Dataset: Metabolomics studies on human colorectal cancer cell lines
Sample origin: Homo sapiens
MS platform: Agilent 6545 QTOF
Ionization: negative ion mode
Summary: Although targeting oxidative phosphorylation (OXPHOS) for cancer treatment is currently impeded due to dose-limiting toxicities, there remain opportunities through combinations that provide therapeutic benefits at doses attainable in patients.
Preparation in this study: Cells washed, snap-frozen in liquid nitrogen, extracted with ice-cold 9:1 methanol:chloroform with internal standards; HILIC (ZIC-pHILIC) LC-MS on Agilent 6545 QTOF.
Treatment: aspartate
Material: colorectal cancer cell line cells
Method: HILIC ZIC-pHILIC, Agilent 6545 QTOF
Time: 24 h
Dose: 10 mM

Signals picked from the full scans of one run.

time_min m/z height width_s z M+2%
4.46 738.503 3.5e3 26 1 -
4.46 252.033 2.9e3 16 - -
4.46 247.456 2.8e3 5 - -
4.46 375.224 2.4e3 7 - -
4.47 762.527 4.3e3 14 - -
4.47 197.081 3.0e3 26 - -
4.47 807.500 2.8e3 7 - -
4.47 315.201 2.4e3 5 - -
4.48 807.575 3.5e3 5 - -
4.50 295.002 3.2e3 37 - -
4.50 240.141 3.0e3 5 - -
4.50 113.060 2.9e3 45 - -
4.51 155.071 5.4e3 13 - -
4.51 175.097 4.6e3 13 - -
4.51 257.175 4.1e3 6 - -
4.51 255.122 3.6e3 12 - -
4.51 203.128 3.3e3 7 - -
4.51 343.172 3.3e3 20 - -
4.51 353.197 2.8e3 6 - -
4.51 199.114 2.7e3 17 - -
4.51 115.076 2.6e3 5 - -
4.51 351.144 2.4e3 6 - -
4.52 129.056 1.1e4 7 - -
4.52 189.113 9.4e3 5 - -
4.52 243.122 7.3e3 10 - -
4.52 213.076 6.9e3 6 - -
4.52 129.069 6.0e3 7 - -
4.52 526.349 6.0e3 4 - -
4.52 494.993 5.5e3 10 - -
4.52 257.172 5.5e3 6 - -
4.52 199.097 5.4e3 37 - -
4.52 347.170 4.6e3 20 - -
4.52 189.130 4.3e3 5 - -
4.52 205.107 3.9e3 14 - -
4.52 185.082 3.9e3 8 - -
4.52 89.024 3.8e3 16 - -
4.52 199.007 3.5e3 5 - -
4.52 257.102 3.1e3 17 - -
4.52 285.133 3.0e3 16 - -
4.52 157.086 2.7e3 18 - -
4.53 202.109 1.1e4 4 - -
4.53 257.138 1.1e4 5 - -
4.53 289.148 1.1e4 4 - -
4.53 197.171 8.8e3 5 - -
4.53 236.094 7.8e3 3 - -
4.53 287.148 7.5e3 13 - -
4.53 301.165 6.7e3 4 - -
4.53 273.133 6.0e3 7 - -
4.53 202.125 5.8e3 5 - -
4.53 227.091 5.4e3 7 - -
4.53 201.076 5.0e3 8 - -
4.53 345.154 4.8e3 5 - -
4.53 359.170 4.6e3 22 - -
4.53 245.138 4.3e3 7 - -
4.53 203.092 4.0e3 6 - -
4.53 187.061 3.6e3 70 - -
4.53 329.115 3.5e3 85 - -
4.53 187.097 3.4e3 9 - -
4.53 87.009 3.2e3 47 - -
4.53 183.102 3.1e3 10 - -
4.53 843.555 2.9e3 24 - -
4.53 258.138 2.9e3 5 - -
4.53 243.087 2.8e3 15 - -
4.53 229.070 2.8e3 6 - -
4.53 259.153 2.8e3 21 - -
4.53 231.086 2.8e3 13 - -
4.53 233.102 2.7e3 9 - -
4.53 233.138 2.6e3 5 - -
4.53 309.132 2.6e3 6 - -
4.53 312.171 2.6e3 11 - -
4.53 285.167 2.4e3 3 - -
4.53 245.159 2.4e3 13 - -
4.53 371.171 2.4e3 3 - -
4.54 217.108 6.3e3 9 - -
4.54 259.118 5.3e3 5 - -
4.54 512.333 5.0e3 3 - -
4.54 333.155 4.7e3 5 - -
4.54 215.092 4.6e3 24 - -
4.54 337.155 4.6e3 3 - -
4.54 495.235 4.3e3 5 - -
4.54 201.113 4.3e3 32 - -
4.54 329.158 4.1e3 9 - -
4.54 231.122 4.1e3 7 - -
4.54 200.129 4.0e3 3 - -
4.54 348.180 4.0e3 3 - -
4.54 199.061 3.9e3 11 - -
4.54 261.132 3.6e3 6 - -
4.54 355.173 3.5e3 6 - -
4.54 229.107 3.4e3 21 - -
4.54 331.138 3.3e3 4 - -
4.54 344.207 3.3e3 3 - -
4.54 375.164 3.1e3 9 - -
4.54 291.151 3.0e3 3 - -
4.54 299.148 2.7e3 9 - -
4.54 155.086 2.7e3 21 - -
4.54 173.081 2.6e3 3 - -
4.54 226.109 2.5e3 5 - -
4.54 167.107 2.4e3 8 - -
4.55 227.128 1.2e4 5 - -
4.55 694.342 9.8e3 3 1 -
